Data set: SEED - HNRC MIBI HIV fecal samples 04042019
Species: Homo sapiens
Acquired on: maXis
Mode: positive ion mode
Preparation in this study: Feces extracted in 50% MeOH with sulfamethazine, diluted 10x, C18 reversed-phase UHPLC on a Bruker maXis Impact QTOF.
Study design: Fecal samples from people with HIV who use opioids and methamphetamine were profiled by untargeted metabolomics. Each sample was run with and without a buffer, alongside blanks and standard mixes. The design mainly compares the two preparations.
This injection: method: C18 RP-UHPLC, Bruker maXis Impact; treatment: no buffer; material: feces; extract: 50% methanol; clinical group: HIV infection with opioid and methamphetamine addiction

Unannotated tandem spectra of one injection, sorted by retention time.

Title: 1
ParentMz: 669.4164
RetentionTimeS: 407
msms:
- [89.0621, 4]
- [133.0882, 5]
- [144.0783, 3]
- [166.0938, 3]
- [188.1044, 5]
- [291.2318, 3]
- [625.3645, 3]
- [639.7068, 3]
- [669.4145, 100]

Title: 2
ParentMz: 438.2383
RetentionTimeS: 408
msms:
- [120.0825, 9]
- [140.0545, 100]
- [141.0584, 6]
- [171.0963, 29]
- [197.0770, 55]
- [198.0823, 8]
- [250.1600, 12]
- [268.1493, 28]
- [397.2479, 14]
- [415.2516, 11]

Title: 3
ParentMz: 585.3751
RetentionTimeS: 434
msms:
- [89.0635, 6]
- [133.0878, 11]
- [177.1153, 5]
- [289.1570, 4]
- [585.3720, 100]

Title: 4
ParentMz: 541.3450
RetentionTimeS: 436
msms:
- [128.9565, 4]
- [221.1422, 4]
- [419.2573, 4]
- [538.3445, 5]
- [541.3466, 100]

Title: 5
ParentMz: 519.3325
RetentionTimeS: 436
msms:
- [133.0900, 6]
- [161.0658, 5]
- [166.0927, 5]
- [230.9110, 5]
- [289.1676, 6]
- [519.3344, 100]

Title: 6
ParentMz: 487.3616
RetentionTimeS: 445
msms:
- [128.9569, 4]
- [487.3609, 100]

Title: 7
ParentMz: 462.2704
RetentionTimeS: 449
msms:
- [207.0346, 6]
- [208.0438, 40]
- [210.0367, 6]
- [444.2562, 48]
- [445.2602, 32]
- [446.2643, 10]
- [462.2722, 100]

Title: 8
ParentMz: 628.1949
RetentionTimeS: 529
msms:
- [223.0652, 75]
- [266.9994, 30]
- [281.0523, 40]
- [285.0131, 27]
- [299.0620, 29]
- [355.0719, 100]
- [356.0699, 42]
- [357.0682, 26]
- [371.1018, 26]
- [625.3920, 31]

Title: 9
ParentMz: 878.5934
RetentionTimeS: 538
msms:
- [175.1332, 2]
- [254.2086, 1]
- [878.5952, 100]

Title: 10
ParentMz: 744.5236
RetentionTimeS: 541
msms:
- [102.0687, 5]
- [148.0047, 57]
- [175.1316, 6]
- [306.2784, 28]
- [308.2982, 6]
- [466.2977, 11]
- [488.2815, 100]
- [489.2848, 38]
- [490.2883, 8]
- [510.3355, 8]

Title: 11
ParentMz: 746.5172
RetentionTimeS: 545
msms:
- [109.1036, 1]
- [126.0256, 2]
- [148.0063, 19]
- [341.2819, 1]
- [363.2646, 1]
- [466.2960, 3]
- [488.2819, 24]
- [489.2837, 7]
- [490.2785, 3]
- [746.5170, 100]

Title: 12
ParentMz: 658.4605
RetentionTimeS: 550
msms:
- [357.2798, 3]
- [658.4658, 100]

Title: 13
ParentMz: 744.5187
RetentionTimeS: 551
msms:
- [148.0067, 61]
- [149.0097, 6]
- [150.0006, 6]
- [195.0072, 5]
- [308.2950, 13]
- [341.2802, 6]
- [466.2961, 5]
- [488.2811, 100]
- [489.2812, 46]
- [490.2762, 17]

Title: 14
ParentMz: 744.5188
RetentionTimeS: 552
msms:
- [148.0060, 60]
- [306.2785, 7]
- [308.2943, 9]
- [362.2855, 4]
- [363.2711, 5]
- [381.3038, 4]
- [466.3029, 7]
- [488.2794, 100]
- [489.2818, 30]
- [490.2811, 10]

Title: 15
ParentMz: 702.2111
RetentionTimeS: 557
msms:
- [223.0652, 41]
- [267.0007, 24]
- [281.0516, 26]
- [299.0655, 23]
- [341.0179, 26]
- [355.0707, 100]
- [356.0711, 24]
- [357.0692, 22]
- [371.1030, 23]
- [429.0886, 26]

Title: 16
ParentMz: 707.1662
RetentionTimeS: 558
msms:
- [184.0742, 3]
- [268.9993, 3]
- [299.0687, 4]
- [301.0603, 7]
- [341.0159, 3]
- [357.0734, 8]
- [359.0297, 3]
- [373.1002, 4]
- [536.5525, 3]
- [707.1695, 100]

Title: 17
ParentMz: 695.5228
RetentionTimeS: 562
msms:
- [266.2884, 5]
- [284.8170, 5]
- [309.3041, 4]
- [522.5200, 4]
- [693.5041, 12]
- [695.5198, 100]

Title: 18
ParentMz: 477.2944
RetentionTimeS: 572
msms:
- [147.1206, 10]
- [184.8911, 7]
- [251.0497, 5]
- [253.0443, 100]
- [254.0490, 16]
- [309.1057, 44]
- [310.1124, 13]
- [363.1686, 6]
- [365.1711, 29]
- [461.2636, 8]

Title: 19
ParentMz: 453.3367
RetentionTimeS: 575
msms:
- [184.8909, 15]
- [185.8947, 5]
- [187.0392, 100]
- [188.0424, 11]
- [450.2934, 10]
- [453.3372, 21]

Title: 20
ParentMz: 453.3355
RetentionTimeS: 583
msms:
- [80.9499, 4]
- [166.1254, 3]
- [184.8906, 13]
- [187.0386, 100]
- [188.0392, 8]
- [407.1172, 2]
- [450.2961, 3]
- [453.3320, 12]

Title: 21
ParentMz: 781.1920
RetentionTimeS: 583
msms:
- [223.0657, 4]
- [281.0530, 4]
- [299.0645, 3]
- [301.0580, 4]
- [355.0708, 11]
- [356.0724, 6]
- [357.0712, 6]
- [358.0720, 4]
- [360.0290, 2]
- [781.1862, 100]

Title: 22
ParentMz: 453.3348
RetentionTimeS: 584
msms:
- [80.9483, 2]
- [184.8919, 7]
- [187.0381, 100]
- [188.0418, 11]
- [453.3357, 10]

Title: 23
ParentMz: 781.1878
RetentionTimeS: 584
msms:
- [223.0666, 3]
- [281.0576, 4]
- [283.0457, 4]
- [342.0154, 3]
- [355.0732, 5]
- [356.0702, 4]
- [357.0720, 4]
- [358.0750, 3]
- [360.0348, 4]
- [781.1864, 100]

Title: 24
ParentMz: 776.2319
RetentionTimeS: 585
msms:
- [225.0438, 22]
- [281.0513, 27]
- [285.0136, 28]
- [299.0644, 26]
- [355.0711, 100]
- [356.0715, 34]
- [357.0693, 21]
- [359.0306, 18]
- [371.1002, 28]
- [429.0914, 23]

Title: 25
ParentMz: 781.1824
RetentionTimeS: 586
msms:
- [283.0518, 6]
- [284.8221, 6]
- [343.0210, 5]
- [355.0660, 7]
- [356.0732, 7]
- [357.0677, 13]
- [359.0389, 6]
- [372.1042, 6]
- [430.0836, 6]
- [781.1857, 100]

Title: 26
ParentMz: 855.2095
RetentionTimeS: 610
msms:
- [223.0671, 14]
- [299.0636, 7]
- [343.0175, 8]
- [355.0739, 26]
- [356.0758, 17]
- [357.0718, 20]
- [371.1006, 8]
- [372.1065, 8]
- [373.1012, 9]
- [855.2058, 100]

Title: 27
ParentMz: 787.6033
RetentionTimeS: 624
msms:
- [187.0383, 100]
- [188.0421, 5]
- [189.0448, 3]
- [205.0456, 3]
- [216.9254, 7]
- [623.5493, 7]
- [624.5558, 6]
- [784.1849, 3]
- [785.5749, 6]
- [787.6039, 47]

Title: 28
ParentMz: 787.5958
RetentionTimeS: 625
msms:
- [187.0390, 100]
- [188.0426, 14]
- [216.9248, 10]
- [226.9539, 3]
- [623.5562, 10]
- [624.5584, 4]
- [784.1895, 3]
- [785.1592, 3]
- [786.0267, 3]
- [787.6007, 52]

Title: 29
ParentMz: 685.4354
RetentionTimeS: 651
msms:
- [685.4361, 100]

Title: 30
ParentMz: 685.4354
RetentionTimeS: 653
msms:
- [685.4357, 100]

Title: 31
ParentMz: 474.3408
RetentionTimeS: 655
msms:
- [208.0462, 12]
- [209.0488, 5]
- [471.3312, 3]
- [472.3337, 3]
- [474.3408, 100]

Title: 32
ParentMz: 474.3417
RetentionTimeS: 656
msms:
- [80.9506, 2]
- [208.0460, 10]
- [209.0531, 8]
- [211.0523, 2]
- [471.3297, 3]
- [474.3414, 100]

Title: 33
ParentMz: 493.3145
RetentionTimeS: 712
msms:
- [187.0344, 8]
- [493.3126, 100]
